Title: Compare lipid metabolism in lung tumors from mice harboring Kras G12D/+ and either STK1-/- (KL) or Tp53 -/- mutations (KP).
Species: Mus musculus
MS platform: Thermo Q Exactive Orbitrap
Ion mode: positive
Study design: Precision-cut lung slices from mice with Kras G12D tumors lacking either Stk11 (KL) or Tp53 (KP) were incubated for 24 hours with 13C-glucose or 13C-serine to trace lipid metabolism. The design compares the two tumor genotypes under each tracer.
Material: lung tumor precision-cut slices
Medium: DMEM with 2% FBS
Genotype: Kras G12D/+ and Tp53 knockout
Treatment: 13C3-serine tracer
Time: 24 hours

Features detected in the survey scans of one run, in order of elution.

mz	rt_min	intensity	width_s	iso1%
1484.070	11.84	1.4e6	4	93
1554.075	11.84	1.3e6	3	-
953.827	11.84	1.1e6	14	-
1572.127	11.84	1.1e6	7	87
904.591	11.84	9.0e5	4	-
786.503	11.84	2.1e6	3	36
1528.036	11.84	1.6e6	2	65
1562.114	11.84	1.0e6	5	-
725.531	11.84	7.0e5	3	-
1489.102	11.85	3.9e6	4	-
623.503	11.85	2.6e6	5	-
1496.106	11.85	1.2e6	4	-
692.548	11.86	4.0e6	3	-
1449.071	11.86	8.1e5	5	-
1472.107	11.87	5.8e6	4	86
1455.063	11.87	1.3e6	5	-
1550.104	11.87	9.3e5	4	-
1486.075	11.87	9.0e5	4	-
1504.075	11.88	1.9e6	4	83
1461.071	11.88	1.3e6	5	-
734.511	11.88	1.1e6	4	-
1563.115	11.88	7.7e5	5	-
752.561	11.88	7.2e5	6	-
1480.075	11.89	4.1e6	5	71
1504.035	11.89	2.2e6	7	88
763.585	11.89	1.2e6	7	-
1460.069	11.90	1.5e6	4	-
1454.060	11.90	9.5e5	4	-
1410.089	11.90	8.7e5	6	-
1524.138	11.90	8.4e5	3	-
1482.126	11.90	7.3e5	3	-
600.506	11.91	2.4e6	7	-
796.524	11.91	1.3e6	8	-
607.566	11.91	1.2e6	4	-
768.816	11.91	1.1e6	6	-
772.528	11.92	2.6e6	8	74
816.591	11.92	9.3e5	7	-
1438.077	11.92	7.4e5	2	-
711.514	11.93	2.0e6	6	-
1507.091	11.93	1.6e6	5	-
1446.055	11.93	5.6e5	2	-
575.503	11.94	5.2e6	6	52
842.626	11.94	3.3e6	6	50
1472.067	11.94	2.3e6	12	-
1463.031	11.94	1.7e6	5	86
882.601	11.94	1.6e6	5	-
763.507	11.94	1.6e6	7	-
746.512	11.94	1.2e6	4	-
599.503	11.95	5.9e6	7	-
1432.037	11.95	3.9e6	5	99
1438.027	11.95	9.6e5	6	87
648.496	11.96	3.2e6	5	48
800.579	11.96	9.8e5	5	-
1549.101	11.97	4.2e6	6	-
710.512	11.97	4.2e6	6	-
762.504	11.97	2.4e6	8	-
726.533	11.97	2.1e6	5	-
754.574	11.97	2.1e6	6	47
1448.067	11.97	1.4e6	12	90
883.603	11.97	1.2e6	4	-
1573.105	11.97	1.0e6	6	-
1546.161	11.97	9.6e5	5	-
743.607	11.97	9.6e5	4	-
1424.104	11.97	9.4e5	12	-
816.574	11.97	9.2e5	9	-
1488.043	11.97	8.0e5	5	-
822.746	11.97	7.3e5	7	-
793.592	11.97	2.9e6	7	-
1529.134	11.97	2.5e6	7	-
1509.163	11.97	2.5e6	5	91
738.505	11.97	2.5e6	7	-
974.819	11.97	2.1e6	12	-
1462.081	11.97	1.4e6	9	-
1530.052	11.97	1.2e6	5	117
1439.125	11.97	6.3e5	3	-
1616.162	11.98	2.8e6	4	76
750.596	11.98	2.7e6	5	-
742.573	11.98	1.8e6	7	67
1559.179	11.98	1.1e6	4	82
714.541	11.98	1.1e6	8	-
868.820	11.98	8.1e5	5	-
1504.131	11.99	5.9e6	7	93
830.568	11.99	3.0e6	5	59
768.590	11.99	2.2e6	5	-
730.574	11.99	1.2e6	6	-
1187.751	11.99	9.2e5	6	86
1204.778	11.99	8.8e5	6	-
789.546	11.99	6.9e5	7	-
906.791	12.00	6.0e6	8	-
1530.145	12.00	4.1e6	5	98
823.748	12.00	3.5e6	8	-
1476.136	12.00	3.3e6	6	68
1483.054	12.00	3.1e6	5	62
1506.050	12.00	3.0e6	5	89
923.780	12.00	2.7e6	9	62
1574.114	12.00	2.6e6	4	93
1554.148	12.00	2.2e6	5	116
1535.179	12.00	1.8e6	5	108
750.544	12.00	1.8e6	5	-
896.770	12.00	1.7e6	10	74
1512.100	12.00	1.7e6	4	84
899.780	12.00	1.5e6	10	-
924.803	12.00	1.5e6	8	-
908.798	12.00	1.4e6	9	81
846.754	12.00	1.3e6	9	-
1486.082	12.00	1.0e6	6	85
531.462	12.00	9.0e5	6	-
650.512	12.00	6.7e5	6	-
628.538	12.00	6.6e5	5	-
1460.055	12.00	6.5e5	5	-
1484.148	12.00	5.5e5	2	-
1550.112	12.01	5.4e6	6	76
788.520	12.01	2.4e6	6	55
712.527	12.01	1.4e6	4	-
1777.036	12.01	1.1e6	5	97
867.817	12.01	8.9e5	9	-
771.573	12.01	7.8e5	7	-
908.770	12.01	7.7e5	5	-
957.810	12.01	6.6e5	6	-
904.591	12.01	6.4e5	6	-
704.523	12.02	3.9e6	6	54
859.653	12.02	3.2e6	7	50
1532.067	12.02	3.1e6	4	72
889.021	12.02	1.8e6	6	108
921.773	12.02	1.8e6	8	-
1265.846	12.02	1.3e6	5	74
902.029	12.02	1.1e6	3	-
699.516	12.02	1.1e6	8	-
997.796	12.02	1.1e6	8	80
841.577	12.02	1.1e6	6	-
876.774	12.02	1.0e6	9	-
606.554	12.02	9.8e5	10	-
805.577	12.02	7.8e5	6	-
551.503	12.02	7.2e5	10	-
795.574	12.02	6.9e5	5	-
862.822	12.02	6.4e5	5	-
1169.740	12.02	5.6e5	4	-
907.794	12.03	4.4e6	9	-
512.197	12.03	2.9e6	5	35
625.519	12.03	2.8e6	5	42
522.597	12.03	2.8e6	8	46
973.796	12.03	2.3e6	8	-
815.992	12.03	2.3e6	5	93
824.752	12.03	2.0e6	6	-
601.519	12.03	1.9e6	5	41
975.822	12.03	1.8e6	7	41
994.785	12.03	1.7e6	8	84
849.764	12.03	1.6e6	6	-
814.560	12.03	1.3e6	6	71
1456.076	12.03	1.0e6	6	-
927.812	12.03	9.9e5	7	-
860.606	12.03	8.8e5	6	-
882.792	12.03	7.7e5	3	-
828.783	12.03	5.6e5	5	-
1474.125	12.04	4.9e6	7	105
719.605	12.04	2.5e6	4	50
1527.115	12.04	2.5e6	6	111
862.786	12.04	2.5e6	7	-
950.817	12.04	2.3e6	7	72
865.795	12.04	2.0e6	7	45
953.827	12.04	2.0e6	7	53
544.457	12.04	1.9e6	4	42
1498.125	12.04	1.8e6	5	92
970.786	12.04	1.7e6	7	68
1432.113	12.04	1.6e6	4	124
829.001	12.04	1.4e6	2	73
928.834	12.04	1.4e6	8	-
925.806	12.04	1.1e6	4	-
956.807	12.04	1.0e6	6	-
952.736	12.04	7.9e5	5	-
696.495	12.04	7.6e5	5	-
738.541	12.04	2.4e6	4	45
1194.819	12.04	1.9e6	4	91
1462.123	12.04	1.9e6	4	99
774.543	12.04	1.2e6	4	-
1440.039	12.04	1.2e6	9	72
1631.982	12.04	1.1e6	7	68
974.750	12.04	1.1e6	4	-
751.547	12.04	1.1e6	6	-
1485.067	12.04	1.1e6	5	-
697.592	12.04	9.9e5	4	-
776.559	12.04	9.8e5	3	-
824.770	12.04	5.8e5	3	-
570.509	12.04	5.4e5	4	-
858.601	12.05	5.4e6	6	53
657.235	12.05	2.5e6	5	39
736.528	12.05	1.7e6	5	51
755.540	12.05	1.4e6	5	-
836.544	12.05	1.3e6	7	-
902.531	12.05	1.2e6	5	65
804.574	12.05	1.1e6	7	-
827.780	12.05	1.1e6	5	-
798.591	12.05	1.0e6	5	-
705.562	12.05	1.0e6	3	-
974.798	12.05	9.9e5	6	-
922.777	12.05	9.7e5	6	-
1556.097	12.05	9.2e5	5	-
1433.078	12.05	8.1e5	8	-
1291.862	12.05	7.7e5	3	-
1416.042	12.05	7.6e5	5	85
